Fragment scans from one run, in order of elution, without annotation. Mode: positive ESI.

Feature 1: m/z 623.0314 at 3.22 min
strong (>30%): 540.006 623.031 477.988 558.016
medium (5-30%): 475.992 393.969 455.986 413.976 415.971 331.952 541.008 351.959 289.942 457.984 333.949
weak (<5%): 478.985 353.953 395.966 269.935 291.939 290.927 287.947 329.957 349.963 559.021 125.994 373.964

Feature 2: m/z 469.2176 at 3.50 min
strong (>30%): 133.052 310.130 132.082
medium (5-30%): 292.117 178.086 311.132 291.173 120.085 469.217 213.126 130.068 312.150 274.116 161.046 233.151 134.053 467.205
weak (<5%): 135.057 211.109 369.054 95.089 293.117 105.070 183.076 319.122 114.091 149.137 185.099 150.096 318.047 202.047 195.123 185.123 264.118 329.161 213.084

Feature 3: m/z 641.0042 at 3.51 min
strong (>30%): 347.182 602.027
medium (5-30%): 348.186 249.150 603.025 315.165 277.179
weak (<5%): 518.003 622.028 640.999 231.160 601.938 363.141 147.083 170.969 320.248 391.209 405.190 615.984 540.003 639.253 199.188 318.178 359.175 245.085 246.077 293.178 331.157 373.961 165.088 555.120 570.294 327.960 346.137 621.016 307.153

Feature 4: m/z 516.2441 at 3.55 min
strong (>30%): 220.097
medium (5-30%): 221.099 248.090 234.114
weak (<5%): 187.111 158.118 175.107 269.066 110.076 123.047 187.078 180.102 103.053 161.100 236.145 250.113 205.120 259.181 121.102 178.053 405.128 207.124 283.111 156.066 193.072 253.194 328.103 473.208 495.262 270.115 335.120 175.062 231.047 237.046 385.162 303.085

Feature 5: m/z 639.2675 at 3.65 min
strong (>30%): 275.080 439.164
medium (5-30%): 257.068 440.163 276.083 602.021 239.058 258.077
weak (<5%): 441.164 619.962 279.077 389.185 442.171 411.174 277.097 257.131 337.661 367.182 582.023 240.061 421.163 601.263 231.084 276.136 357.146 384.192 149.075 245.116 319.181 280.082 583.219 602.988 637.275 299.164 195.046 239.100

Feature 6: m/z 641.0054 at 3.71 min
strong (>30%): 602.024
medium (5-30%): 277.179 639.315 603.026 641.000 177.061 143.088 313.057 382.117 263.213 350.227 315.163 455.988 389.199 386.193 226.137 506.114 202.104 405.154 277.097 201.091 391.197 228.185 622.031 413.209 280.162 166.086 244.094 285.007 463.690 275.167 555.949 618.855 157.139 214.127 337.110

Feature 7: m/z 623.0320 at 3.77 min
strong (>30%): 540.005 623.031 477.988 558.016
medium (5-30%): 393.970 475.992 455.987 413.975 415.973 541.009 331.953 351.960 289.942 457.982 353.954 478.987
weak (<5%): 290.927 287.946 559.020 333.949 395.966 373.964 125.993 291.939

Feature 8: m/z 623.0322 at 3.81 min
strong (>30%): 540.006 623.032 477.989 558.017
medium (5-30%): 475.992 393.970 455.986 413.976 415.972 541.008 331.953 351.958 457.982 289.943
weak (<5%): 353.955 478.987 373.963 333.947 291.940 290.926 395.966 287.947 269.936 559.021 329.957

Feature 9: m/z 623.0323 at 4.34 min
strong (>30%): 540.006 623.032 477.989 558.017
medium (5-30%): 475.993 455.987 393.970 415.972 413.977 541.007 331.954 351.959 289.944 457.985 353.955
weak (<5%): 478.987 373.963 291.940 559.020 269.937 395.965 287.947 290.927 333.947 329.957 125.994

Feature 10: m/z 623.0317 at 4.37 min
strong (>30%): 623.032 540.005 477.988 558.016
medium (5-30%): 475.991 455.987 393.969 413.975 541.008 415.972 331.954 351.959 289.940 457.984
weak (<5%): 287.946 478.982 395.964 559.021

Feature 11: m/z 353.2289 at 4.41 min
strong (>30%): 353.227
medium (5-30%): 197.132 287.194 147.117 145.098 135.119 169.102 211.147 166.075 143.104 247.083 243.174 175.102 271.929 191.143 149.097 177.166 97.067 230.201 351.207 140.149 333.201 183.123 286.110 228.145 125.099 259.214 169.131 227.167 186.142 187.113 161.098 228.180 187.146 199.143 235.123

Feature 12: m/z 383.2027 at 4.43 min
strong (>30%): 210.087
medium (5-30%): 295.111 151.072 211.098 349.198 195.097 179.071 207.045 209.088 365.189 152.082 175.114 284.185 239.092 250.111 106.071 253.125 259.171 96.024 187.076 321.125 161.089 247.171 123.120 178.122 235.095 332.222 209.067 123.080 274.178 287.201 316.943
weak (<5%): 210.257 218.117 238.175 173.009

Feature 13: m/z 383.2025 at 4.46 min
strong (>30%): 295.114 210.087
medium (5-30%): 209.077 202.105 161.057 331.225 239.085 259.134 137.102 221.112 211.089 296.119 181.100 118.093 218.171 379.273 243.145 229.118 199.150 311.931 365.167 210.060 273.177
weak (<5%): 364.177 381.260 149.057 253.157 281.179 217.095 235.098 345.218 147.076 381.225 165.094 224.157 381.070

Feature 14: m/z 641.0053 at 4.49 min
strong (>30%): 602.018
medium (5-30%): 603.016 582.016 375.211 562.001 207.101 410.180 540.007 252.071 411.163 276.209 391.190 622.017 288.146 177.060 296.080 359.194 537.185 568.256 343.188 478.153 309.136 582.234 412.193 199.098 201.160 347.186 99.050 320.102 349.200 608.346 377.202 601.931 638.382 236.238 290.181

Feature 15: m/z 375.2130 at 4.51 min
strong (>30%): 375.212
medium (5-30%): 253.195 357.205 175.149 281.186 147.119 159.119 299.200 345.178 289.213 271.997 245.111 120.085 133.105 261.233 373.192 211.146 183.128 365.193 105.074 123.046 247.052 179.110 144.089 259.973 254.198 227.137 135.047 291.948 214.922 152.146 175.074 171.117 341.167 232.177 239.101

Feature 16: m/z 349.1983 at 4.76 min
strong (>30%): 187.076 315.159
medium (5-30%): 347.186 219.105 207.095 223.097 188.083 303.153 189.085 214.129 123.060 186.107 202.117 269.157 145.103 272.147 189.128 175.150 213.094 208.118 135.082 139.116 329.190 131.084 241.153 295.227 105.072 146.103 231.096 211.065 237.069 270.146 259.078 193.039 171.077 262.158

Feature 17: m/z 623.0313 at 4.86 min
strong (>30%): 540.006 623.032 477.989 558.017
medium (5-30%): 393.970 475.993 455.987 413.975 415.971 331.952 541.008 351.960 289.943 457.981
weak (<5%): 333.948 395.966 329.958 478.984 269.937 373.962 353.954 290.927 287.947 291.939

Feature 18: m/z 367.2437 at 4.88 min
strong (>30%): 207.100
medium (5-30%): 367.247 107.090 167.106 121.103 240.164 247.086 208.103 207.074 217.163
weak (<5%): 211.125 253.072 332.170 129.079 193.156 143.091 195.098 109.107 221.112 259.082 187.108 120.084 166.089 131.092 301.039 97.034 123.123 149.134 259.129 229.164 171.114 209.108 225.078 279.130 153.089 215.125

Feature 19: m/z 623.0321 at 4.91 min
strong (>30%): 540.006 623.033 477.989 558.017
medium (5-30%): 475.993 393.970 455.987 413.976 415.972 331.954 541.009 351.960 289.944 457.982 559.021
weak (<5%): 478.988 353.955 395.965 287.946 291.937 333.949 373.962 329.958 269.937 311.947

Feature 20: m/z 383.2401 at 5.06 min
strong (>30%): 295.150 223.127
medium (5-30%): 335.213 296.150 159.113 195.102 365.221 336.226 151.111 202.108 203.146 224.133 287.209 269.970 207.116 145.100 265.146
weak (<5%): 324.124 135.114 168.021 213.040 297.024 183.030 292.926 215.059 191.018 221.147 98.984 201.157 207.139 165.071 296.182 155.077 316.140 235.089 360.244

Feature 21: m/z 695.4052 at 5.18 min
strong (>30%): 259.085 207.099 351.213 273.101 247.086
medium (5-30%): 367.205 285.099 241.075 255.091 222.122 349.167 257.106 333.203 208.102 267.090 229.074 352.218 221.115 368.208 398.241 237.079 260.088 365.188 223.065 367.248 239.095 263.123 331.152 256.095 257.072
weak (<5%): 275.078 249.082 297.098 258.108 274.102 334.211

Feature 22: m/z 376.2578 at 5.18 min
strong (>30%): 376.258 302.185
medium (5-30%): 292.201 209.129 293.186 275.175 218.129 303.190
weak (<5%): 208.144 358.248 294.189 219.114 210.128 125.073 274.191 276.179 126.056 343.226 191.118 304.188 359.251

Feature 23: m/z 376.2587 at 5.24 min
strong (>30%): 376.258 209.130 292.200 302.185
medium (5-30%): 293.185 275.175 208.147 303.189 218.129 210.117 219.106
weak (<5%): 126.064 358.259 113.102 125.071 202.107 331.226 207.166 180.119 210.029 199.124 343.229 126.043 142.120 258.151 261.154 143.124 263.142 179.018 337.201 317.223 181.164 207.007 260.152 309.236

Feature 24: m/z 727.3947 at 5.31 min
strong (>30%): 247.086 229.075 273.100 259.085 217.074
medium (5-30%): 271.085 233.070 255.089 231.091 203.059 257.070 241.074 245.069 211.064 197.048 283.082 365.166 215.062 248.087 383.176 367.176 349.167 253.081 275.081 201.042 289.095 227.061 128.988 265.077 237.080 189.044 267.091 256.094 147.000 199.066 230.080

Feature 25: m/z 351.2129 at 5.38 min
strong (>30%): 263.124 149.061
medium (5-30%): 261.110 259.048 121.032 189.089 264.128 262.115 135.080 315.113 207.102 287.082 349.200 150.065 221.108 333.195 349.167
weak (<5%): 191.102 335.209 137.060 149.031 165.050 122.033 145.103 315.184 203.104 111.043 210.117 289.078 163.041 255.078 132.090 191.040 162.100 243.092 243.211

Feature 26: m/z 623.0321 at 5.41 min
strong (>30%): 540.006 623.032 477.989 558.017
medium (5-30%): 393.971 475.992 455.987 415.972 413.977 541.008 331.953 351.959 289.944 457.982
weak (<5%): 353.955 478.988 559.019

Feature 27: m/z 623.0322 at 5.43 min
strong (>30%): 540.006 623.032 477.989 558.017
medium (5-30%): 393.970 475.993 455.987 415.972 413.976 331.953 541.009 351.959 289.944 478.989 457.985 353.956
weak (<5%): 287.946 290.927 291.937 269.936 333.948 395.968 125.994

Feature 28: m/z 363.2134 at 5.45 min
strong (>30%): 363.214
medium (5-30%): 249.110 331.177 332.192
weak (<5%): 202.102 203.111 347.157 175.114 247.085 147.114 357.223 117.072 167.066 95.054 333.204 232.024 221.070 125.064 176.149 259.041 149.136 171.099 282.957 192.098

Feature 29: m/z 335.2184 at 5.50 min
strong (>30%): 335.217
medium (5-30%): 255.209 137.099 147.122 201.159 291.234 135.121 149.134 273.228 200.156 247.082 291.188 143.085 122.108 145.105 213.165 121.104 161.134 315.189 109.103 301.223 133.103 259.174 193.118 195.098
weak (<5%): 256.220 169.060 155.078 199.145 175.146 141.067 156.099 123.079 220.088 302.221 134.092

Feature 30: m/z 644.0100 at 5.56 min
strong (>30%): 331.187 335.217
medium (5-30%): 332.192 333.197 336.227 318.301 602.020 644.009
weak (<5%): 338.231 220.104 104.113 363.212 603.014 319.296 485.313 333.957 148.090 605.348 413.267 227.140 187.149 287.155 183.119 271.144 283.288 134.964 289.157 147.017 395.303 179.066 187.120 337.220 145.088 195.133 230.077 204.087

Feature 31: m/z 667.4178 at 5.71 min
strong (>30%): 351.212 195.098 339.193
medium (5-30%): 352.218 166.098 223.092 221.115 196.104 321.179 622.029 263.134 237.110 335.224 179.102 333.200 337.242 340.190 539.994 313.174 147.081 249.107 217.097 349.201 251.129 188.120 219.136 183.113 353.212 540.037 463.096 121.067 213.103 265.076 277.141 246.123 294.217

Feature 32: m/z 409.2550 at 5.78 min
strong (>30%): 321.168
medium (5-30%): 169.049 322.172 409.254 217.082 280.164
weak (<5%): 183.067 279.151 281.141 225.112 259.206 221.122 407.194 225.079 263.080 116.077 275.161 144.088 229.178 308.079 221.174 296.157 205.194 271.091 293.179 248.196 332.213 397.217 223.130 124.989 369.188 175.063 231.047 259.060 323.199 145.066

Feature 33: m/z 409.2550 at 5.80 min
strong (>30%): 281.135 169.049
medium (5-30%): 321.167 225.104 156.041 282.134 409.261 275.116 183.063 269.137 280.165 211.099
weak (<5%): 335.188 343.166 367.179 223.137 295.160 197.081 283.136 259.205 350.279 239.119 251.085 170.050 263.164 140.147 317.171 145.107 231.203 368.292 227.095 281.082 349.168 185.014 278.114 139.114

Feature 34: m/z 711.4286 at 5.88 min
strong (>30%): 367.207 221.115 251.125 195.100 233.116
medium (5-30%): 368.210 279.118 207.098 191.103 107.013 249.112 252.128 166.098 222.125 250.114 194.127 163.110 193.082 151.073 149.059
weak (<5%): 179.069 369.210 165.089 234.121 165.052 280.121 177.086 121.026 179.104 189.088 151.044 365.217 219.100 349.167 365.256 208.104

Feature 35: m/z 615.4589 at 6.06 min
strong (>30%): 319.223
medium (5-30%): 320.227 301.213
weak (<5%): 302.215 321.229

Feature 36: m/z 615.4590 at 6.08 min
strong (>30%): 319.224
medium (5-30%): 320.227 301.214
weak (<5%): 321.232 302.217

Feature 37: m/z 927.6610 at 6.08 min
strong (>30%): 353.198 335.187
medium (5-30%): 595.405 354.202 613.412 371.211 336.190 631.426 596.404 317.176 614.417
weak (<5%): 632.427 355.203 341.202 337.191 339.185 372.209 358.210 376.211 357.189 615.431 924.016 183.153 226.127

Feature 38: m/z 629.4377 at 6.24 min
strong (>30%): 317.207
medium (5-30%): 318.211 247.131 207.100 335.217
weak (<5%): 351.183 319.219 369.193 248.130 208.098 336.215 315.156 333.170 352.190

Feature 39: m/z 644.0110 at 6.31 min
strong (>30%): 349.234
medium (5-30%): 317.208 351.188 350.241 318.215 207.097 349.141 333.175 370.196 335.219
weak (<5%): 247.091 369.192 202.106 133.066 367.150 347.141 261.103 350.162 318.173 216.005 352.191 195.096 245.180 367.179 136.056 353.150 280.254 381.114 231.098 334.206 277.181 206.135 313.196 173.113 248.089 341.136

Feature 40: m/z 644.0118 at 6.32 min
strong (>30%): 349.235 317.206
medium (5-30%): 350.236 351.181 318.209 349.151 602.050 333.173 269.124 369.186 347.149 331.225 435.980 347.264 367.151 249.147 640.410 345.228 184.134 190.132 335.155 217.133 173.128 207.097 211.074 161.059 353.235 223.143 335.198 528.121 347.215 433.217 640.478 228.055 292.230 311.097

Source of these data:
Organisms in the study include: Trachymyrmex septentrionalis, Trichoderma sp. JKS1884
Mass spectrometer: maXis
Treatment: PBS control
Material: fungus garden
Time: day 2
Extract: dichloromethane:methanol 2:1
Project: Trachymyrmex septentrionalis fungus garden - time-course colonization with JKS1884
